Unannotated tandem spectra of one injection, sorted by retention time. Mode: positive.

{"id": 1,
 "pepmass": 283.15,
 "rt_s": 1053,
 "x": [134.007,149.107,205.072,211.101,213.210,223.018,247.185,265.136,266.113],
 "I": [10,4,28,9,5,100,4,19,16]}

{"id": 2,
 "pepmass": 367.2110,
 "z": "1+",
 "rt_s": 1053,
 "x": [187.192,205.221,233.253,237.196,251.181,289.042,299.348,313.336,317.056,321.118,325.935,331.177,335.082,348.295,349.079],
 "I": [5,4,5,4,8,6,4,13,7,4,8,51,10,8,100]}

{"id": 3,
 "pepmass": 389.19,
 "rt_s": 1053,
 "x": [113.076,139.025,149.083,204.081,225.043,226.022,253.075,278.937,281.104,286.033,287.060,289.362,290.288,303.273,318.977,320.184,343.144,351.325,353.218,357.117,365.423,371.105],
 "I": [7,18,8,5,11,7,15,14,6,5,7,5,6,17,5,39,7,8,23,13,5,100]}

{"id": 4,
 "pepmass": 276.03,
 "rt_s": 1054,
 "x": [131.119,139.095,151.894,167.171,174.087,197.119,198.983,203.083,205.179,209.119,211.154,217.117,230.182,234.154,234.960,257.190,258.132,259.036,261.081,267.704],
 "I": [4,9,17,5,6,7,85,18,19,25,5,13,9,17,100,15,32,5,19,5]}

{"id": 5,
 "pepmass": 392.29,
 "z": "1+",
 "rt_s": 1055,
 "x": [148.964,149.965,166.954,168.067,279.017,279.970,347.131,374.426],
 "I": [100,61,17,6,17,26,5,8]}

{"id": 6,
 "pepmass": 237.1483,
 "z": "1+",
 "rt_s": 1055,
 "x": [159.180,160.984,181.113,182.832,191.225,195.976,201.025,205.217,216.169,218.992,225.245],
 "I": [27,8,4,5,6,4,21,4,10,100,6]}

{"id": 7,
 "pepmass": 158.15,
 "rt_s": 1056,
 "x": [101.950,106.866,115.986,116.872],
 "I": [100,10,5,37]}

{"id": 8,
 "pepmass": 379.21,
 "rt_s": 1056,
 "x": [130.930,144.871,161.118,175.078,177.087,217.123,231.220,242.174,249.116,264.763,283.048,298.788,311.056,315.142,325.158,329.218,339.034,343.208,347.222,361.093,361.942,369.889],
 "I": [6,10,7,16,6,75,16,5,28,4,11,6,39,5,8,17,6,20,34,100,6,8]}

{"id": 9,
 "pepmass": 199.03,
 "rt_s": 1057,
 "x": [68.910,71.977,78.976,80.966,82.957,85.967,92.976,95.000,96.984,99.964,106.984,109.041,110.978,113.958,121.012,128.064,156.133,156.941,157.962,163.130,180.154,181.049],
 "I": [48,28,27,52,97,27,45,53,100,38,75,23,54,31,54,24,24,31,92,30,28,73]}

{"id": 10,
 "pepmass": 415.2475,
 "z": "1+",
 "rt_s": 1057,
 "x": [163.082,170.987,203.237,223.253,272.250,279.229,285.216,299.238,301.022,309.347,323.068,338.186,351.061,351.996,355.154,357.164,369.100,370.089,379.073,380.132,397.363,398.053],
 "I": [33,29,23,48,25,15,25,66,85,16,37,24,15,16,24,21,25,19,100,67,76,34]}

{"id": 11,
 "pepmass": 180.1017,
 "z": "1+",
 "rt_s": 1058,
 "x": [134.968,151.985,153.029,163.013,165.978],
 "I": [9,24,100,12,14]}

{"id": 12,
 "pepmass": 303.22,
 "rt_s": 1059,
 "x": [169.172,173.197,187.030,202.910,239.102,241.021,243.216,244.959,257.051,259.129,261.078,267.093,284.885,291.124,294.050],
 "I": [8,5,18,6,12,5,7,10,15,5,7,37,100,4,5]}

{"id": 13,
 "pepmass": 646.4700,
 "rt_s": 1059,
 "x": [207.256,218.963,232.786,280.832,311.262,321.262,335.051,365.347,378.901,393.202,404.234,429.007,455.092,536.324,538.343,565.205,571.374,587.319,592.421,610.970,628.814,629.356],
 "I": [9,39,11,26,24,13,9,19,23,60,15,19,17,12,10,9,9,16,14,18,100,70]}

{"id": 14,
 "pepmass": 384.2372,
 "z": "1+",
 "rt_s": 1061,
 "x": [159.086,183.090,197.081,215.979,233.010,234.094,236.243,268.226,277.327,278.319,296.191,297.135,308.008,314.286,332.160,339.066,341.211,347.373,349.209,350.149,353.238,366.760],
 "I": [11,11,30,14,24,24,12,12,10,9,13,24,9,80,86,27,11,26,21,100,15,21]}

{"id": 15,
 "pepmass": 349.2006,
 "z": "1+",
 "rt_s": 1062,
 "x": [187.047,233.044,251.150,285.182,295.313,303.085,313.225,331.175],
 "I": [7,9,5,5,15,4,52,100]}

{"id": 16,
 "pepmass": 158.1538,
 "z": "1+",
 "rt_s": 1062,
 "x": [57.021,101.948,102.971,116.007,116.939],
 "I": [5,100,59,6,6]}

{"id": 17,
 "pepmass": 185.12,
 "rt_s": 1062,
 "x": [110.937,143.098,143.883,152.983,157.115,163.924,167.064],
 "I": [100,7,13,14,5,5,13]}

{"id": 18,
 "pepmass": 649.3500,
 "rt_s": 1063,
 "x": [337.120,378.375,386.912,402.778,408.319,426.329,464.844,479.169,532.024,534.635,591.284,597.061,600.880,602.816,610.543,612.858,630.388,631.233,631.893],
 "I": [11,6,8,12,15,8,9,7,4,5,10,18,100,24,8,5,44,33,55]}

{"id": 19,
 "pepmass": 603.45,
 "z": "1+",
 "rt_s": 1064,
 "x": [218.868,221.220,224.190,249.160,253.258,257.218,277.794,364.100,394.150,406.996,429.242,441.169,486.364,487.028,491.382,505.117,528.349,558.041,568.627,574.907,585.936,586.529],
 "I": [11,4,4,18,16,13,11,33,9,20,14,7,6,8,6,6,19,7,8,10,100,19]}

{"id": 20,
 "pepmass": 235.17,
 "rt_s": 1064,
 "x": [129.065,134.941,147.141,152.054,153.084,161.128,175.178,177.074,179.025,184.948,189.220,193.040,193.905,199.156,207.214,216.999],
 "I": [8,5,5,4,6,7,12,5,100,5,9,13,38,12,4,81]}

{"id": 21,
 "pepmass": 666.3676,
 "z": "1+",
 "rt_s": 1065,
 "x": [215.231,232.909,364.283,389.227,390.049,463.202,467.450,469.280,486.079,491.674,534.251,549.409,593.588,594.856,597.450,603.181,609.334,612.888,631.130,648.047,648.696,649.782],
 "I": [28,35,11,29,18,16,15,100,11,17,16,64,21,36,10,17,15,29,52,21,60,13]}

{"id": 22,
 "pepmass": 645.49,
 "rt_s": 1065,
 "x": [240.986,275.093,367.213,383.166,441.096,473.965,508.985,529.069,531.718,584.302,585.225,591.598,599.038,626.553,627.298],
 "I": [5,10,8,6,9,7,7,5,8,11,7,5,5,15,100]}

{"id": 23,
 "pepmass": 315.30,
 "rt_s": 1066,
 "x": [155.020,157.999,169.200,185.186,197.005,232.088,240.985,256.279,257.159,261.070,269.243,273.008,273.982,279.040,285.806,287.051,297.079],
 "I": [6,100,9,5,7,9,32,4,6,4,18,12,10,41,4,13,79]}

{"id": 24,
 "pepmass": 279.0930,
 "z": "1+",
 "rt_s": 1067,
 "x": [200.986,202.006],
 "I": [100,35]}

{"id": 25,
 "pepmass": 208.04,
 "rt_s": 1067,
 "x": [72.048,82.973,107.049,118.947,123.027,124.961,135.978,145.981,147.141,148.991,162.072,166.102,166.864,175.010,176.193,178.134,178.919,180.116,184.835,190.152,191.113,192.208],
 "I": [5,12,4,4,6,6,27,13,18,29,12,39,64,12,7,6,16,100,21,91,30,5]}

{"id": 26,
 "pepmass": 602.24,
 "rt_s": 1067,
 "x": [219.193,241.199,276.971,278.788,290.980,324.039,325.268,334.968,349.022,367.152,411.346,451.269,468.952,526.858,538.826,556.897,560.920,567.001,584.310,585.125],
 "I": [10,5,6,11,8,4,8,5,8,5,11,6,7,9,8,11,7,11,4,100]}

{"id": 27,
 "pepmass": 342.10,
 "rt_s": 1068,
 "x": [133.137,161.113,192.951,196.916,215.986,225.133,279.214,285.162,288.040,288.836,299.363,301.104,303.323,306.108,310.333,313.298,315.320,321.366,323.331,324.214,325.072,333.220],
 "I": [8,8,5,9,7,10,6,12,9,6,8,19,16,19,9,8,57,8,12,100,12,100]}

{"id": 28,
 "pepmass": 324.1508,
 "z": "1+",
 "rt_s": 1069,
 "x": [212.073,268.126,269.153,280.063,307.223],
 "I": [5,100,44,28,5]}

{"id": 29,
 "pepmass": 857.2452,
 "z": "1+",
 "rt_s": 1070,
 "x": [411.483,464.130,471.333,577.375,579.184,660.360,799.366,818.283,821.149,838.311,855.085],
 "I": [40,11,7,10,100,28,37,32,82,56,32]}

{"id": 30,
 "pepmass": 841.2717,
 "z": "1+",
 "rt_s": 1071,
 "x": [285.159,563.157,564.203],
 "I": [11,100,91]}

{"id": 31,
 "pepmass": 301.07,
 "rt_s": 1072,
 "x": [182.069,194.176,194.848,203.177,215.071,219.123,225.079,231.064,235.791,238.232,240.931,245.129,256.229,259.106,267.895,269.164,272.051,273.235,282.181,283.076,284.319,286.312],
 "I": [6,14,6,12,18,10,8,20,10,10,16,21,7,8,19,9,16,11,70,100,7,6]}

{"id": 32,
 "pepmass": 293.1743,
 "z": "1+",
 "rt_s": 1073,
 "x": [149.003,205.035,211.101,215.121,219.107,220.156,233.180,237.032,243.172,262.200,275.079],
 "I": [20,4,6,21,20,5,15,8,4,4,100]}

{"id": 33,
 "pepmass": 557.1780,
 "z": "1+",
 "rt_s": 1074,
 "x": [279.075,280.130,281.053,541.140],
 "I": [87,100,17,7]}

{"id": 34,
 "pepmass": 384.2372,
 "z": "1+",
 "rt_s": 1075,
 "x": [147.021,155.135,159.061,187.043,215.172,232.984,251.124,259.299,267.162,277.113,295.162,313.187,317.147,331.127,343.025,349.137,365.410,366.102,366.873],
 "I": [5,4,7,7,5,14,12,6,4,12,26,70,6,100,6,48,5,21,20]}

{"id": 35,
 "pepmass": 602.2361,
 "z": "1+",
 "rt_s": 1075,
 "x": [269.301,301.217,318.093,324.294,325.091,334.890,363.449,429.945,456.847,522.590,532.131,533.282,535.330,558.038,559.052,559.802,565.815,568.162,568.777,586.212,594.630],
 "I": [6,15,13,8,18,17,5,7,14,12,5,5,24,10,6,4,16,7,7,100,5]}

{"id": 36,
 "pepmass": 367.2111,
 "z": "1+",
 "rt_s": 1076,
 "x": [232.902,248.991,251.044,280.111,295.235,313.181,331.091,349.101],
 "I": [6,5,11,8,10,21,62,100]}

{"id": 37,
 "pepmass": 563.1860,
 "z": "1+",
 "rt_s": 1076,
 "x": [285.049,286.085],
 "I": [100,26]}

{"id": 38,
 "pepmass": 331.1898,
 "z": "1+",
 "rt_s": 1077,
 "x": [185.024,187.030,199.111,216.930,249.084,267.010,271.069,277.176,295.152,313.195],
 "I": [6,12,6,4,6,5,6,12,27,100]}

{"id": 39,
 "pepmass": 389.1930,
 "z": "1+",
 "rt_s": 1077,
 "x": [138.952,225.119,303.146,320.038,343.118,353.312,371.153],
 "I": [5,6,7,27,7,22,100]}

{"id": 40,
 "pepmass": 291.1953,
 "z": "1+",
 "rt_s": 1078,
 "x": [110.940,135.013,151.027,161.004,179.041,181.073,189.110,197.008,207.090,217.150,255.207,273.104],
 "I": [4,5,16,4,14,6,15,100,49,7,5,15]}

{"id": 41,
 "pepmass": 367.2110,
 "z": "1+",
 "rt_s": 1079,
 "x": [176.978,178.173,234.022,278.108,279.016,296.160,313.144,314.180,331.257,332.156,349.106,350.115,350.975],
 "I": [4,5,10,4,10,12,8,33,13,76,23,100,6]}

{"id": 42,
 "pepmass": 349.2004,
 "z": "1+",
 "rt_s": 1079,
 "x": [205.107,268.207,278.247,286.205,296.309,304.099,305.226,313.140,314.142,331.215,332.095],
 "I": [6,5,6,5,16,9,5,15,35,19,100]}

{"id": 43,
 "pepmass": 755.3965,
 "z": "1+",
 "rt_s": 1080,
 "x": [383.302,389.144,465.118,595.692,614.261,687.448,692.899,695.562,697.202,709.348,717.439,719.001,726.623,736.888],
 "I": [16,100,6,5,25,9,10,12,16,18,17,19,38,83]}

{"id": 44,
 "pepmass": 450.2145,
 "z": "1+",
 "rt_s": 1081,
 "x": [216.855,249.080,254.040,279.084,283.163,299.372,314.227,315.112,335.044,352.192,353.305,367.163,369.319,370.115,387.061,404.066,404.796,413.419,417.196,429.094,431.468,432.127],
 "I": [21,29,45,27,27,55,18,32,31,64,41,20,21,100,29,61,56,25,40,43,54,77]}

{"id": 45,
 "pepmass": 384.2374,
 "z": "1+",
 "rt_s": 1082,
 "x": [129.117,167.102,198.146,232.285,233.074,234.163,251.042,251.958,260.188,268.111,278.202,296.338,304.101,314.206,318.227,332.140,349.141,350.115,367.095,367.818,372.033,376.979],
 "I": [8,10,8,9,7,32,11,6,11,11,28,20,7,66,6,100,31,55,69,49,8,7]}

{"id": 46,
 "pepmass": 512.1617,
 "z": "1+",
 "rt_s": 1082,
 "x": [243.296,293.178,339.143,357.276,366.113,374.121,381.406,403.382,430.211,431.451,432.462,449.550,466.408,470.975,475.862,479.282,480.124,488.337,493.703,494.246,494.952,502.983],
 "I": [44,69,43,12,19,11,31,47,27,42,16,35,39,65,14,100,12,21,24,58,36,22]}

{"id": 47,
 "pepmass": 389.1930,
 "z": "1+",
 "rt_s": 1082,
 "x": [138.884,157.168,173.122,218.119,244.159,254.008,304.080,306.050,313.218,320.249,321.034,330.202,331.143,344.358,354.134,371.286,372.155,372.946],
 "I": [6,6,5,22,9,5,4,12,16,5,10,9,13,7,13,7,100,11]}

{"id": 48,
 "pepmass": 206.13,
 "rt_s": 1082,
 "x": [71.972,114.039,170.090],
 "I": [11,4,100]}

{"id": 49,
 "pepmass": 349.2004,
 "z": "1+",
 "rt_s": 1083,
 "x": [232.990,267.233,277.025,285.106,295.162,313.133,331.114],
 "I": [6,5,5,5,12,44,100]}

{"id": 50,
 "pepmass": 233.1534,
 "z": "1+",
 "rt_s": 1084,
 "x": [120.914,145.050,149.023,151.083,159.012,173.038,177.002,187.096,189.103,191.019,197.184,200.120,212.042,215.134,233.151],
 "I": [18,10,23,4,40,7,5,4,9,10,4,6,7,65,100]}

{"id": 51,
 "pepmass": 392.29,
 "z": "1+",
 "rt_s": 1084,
 "x": [148.966,149.905,166.911,168.039,260.770,274.768,278.996,280.015,297.110,351.190,374.236,382.741],
 "I": [100,42,16,6,9,4,12,31,6,5,12,4]}

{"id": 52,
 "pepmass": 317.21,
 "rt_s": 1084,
 "x": [128.903,139.065,185.125,189.119,196.948,201.025,203.109,205.235,209.048,215.242,229.169,235.196,243.067,245.310,253.264,257.250,263.225,271.085,275.968,281.217,299.181],
 "I": [7,8,8,6,4,4,14,5,4,16,14,6,10,4,12,5,22,9,4,40,100]}

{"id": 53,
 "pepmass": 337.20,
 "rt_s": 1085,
 "x": [180.825,191.182,283.117,301.115,305.115,319.139],
 "I": [6,4,14,100,5,84]}

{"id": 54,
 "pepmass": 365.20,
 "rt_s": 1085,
 "x": [202.995,217.131,219.139,231.247,305.308,311.068,319.314,329.108,347.101],
 "I": [6,7,9,10,9,7,5,35,100]}

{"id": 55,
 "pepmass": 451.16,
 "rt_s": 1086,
 "x": [243.165,256.949,260.075,263.176,266.142,296.158,335.262,342.910,345.072,345.915,353.003,363.267,373.090,391.249,392.934,405.001,406.085,415.200,418.301,419.122,432.830,433.422],
 "I": [4,5,6,13,4,5,12,10,6,4,7,12,6,5,13,100,5,5,15,13,16,41]}

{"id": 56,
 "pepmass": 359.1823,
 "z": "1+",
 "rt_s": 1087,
 "x": [197.051,251.063,303.137,341.221],
 "I": [6,29,4,100]}

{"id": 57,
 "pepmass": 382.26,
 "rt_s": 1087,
 "x": [180.983,199.012,255.270,283.110,301.096,319.126,329.232,337.083,347.155,364.099,365.035],
 "I": [6,8,7,20,51,48,6,19,15,5,100]}

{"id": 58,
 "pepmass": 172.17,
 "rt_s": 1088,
 "x": [88.866,115.977,130.068],
 "I": [5,45,100]}

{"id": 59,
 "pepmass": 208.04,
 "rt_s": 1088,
 "x": [120.145,122.891,124.150,126.104,131.881,136.053,145.020,148.910,151.093,152.114,162.202,166.188,166.979,170.177,172.004,176.027,180.184,184.865,189.116,190.097,191.168,193.073],
 "I": [8,15,15,12,7,59,9,53,10,10,23,34,100,79,13,22,25,7,72,57,44,30]}

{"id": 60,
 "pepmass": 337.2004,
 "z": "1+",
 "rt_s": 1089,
 "x": [284.188,293.128,302.188,320.094],
 "I": [19,17,100,94]}

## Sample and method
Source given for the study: sea water
Mass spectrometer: TSQ Vantage (Thermo Scientific)
Sample: setting: coastal bay, surface water; method: reverse phase LC, TSQ Vantage SRM, ESI; material: surface seawater
Study: MetaboLights MTBLS293 - GNPS Metabolites from surface seawater collected in Narragansett Bay
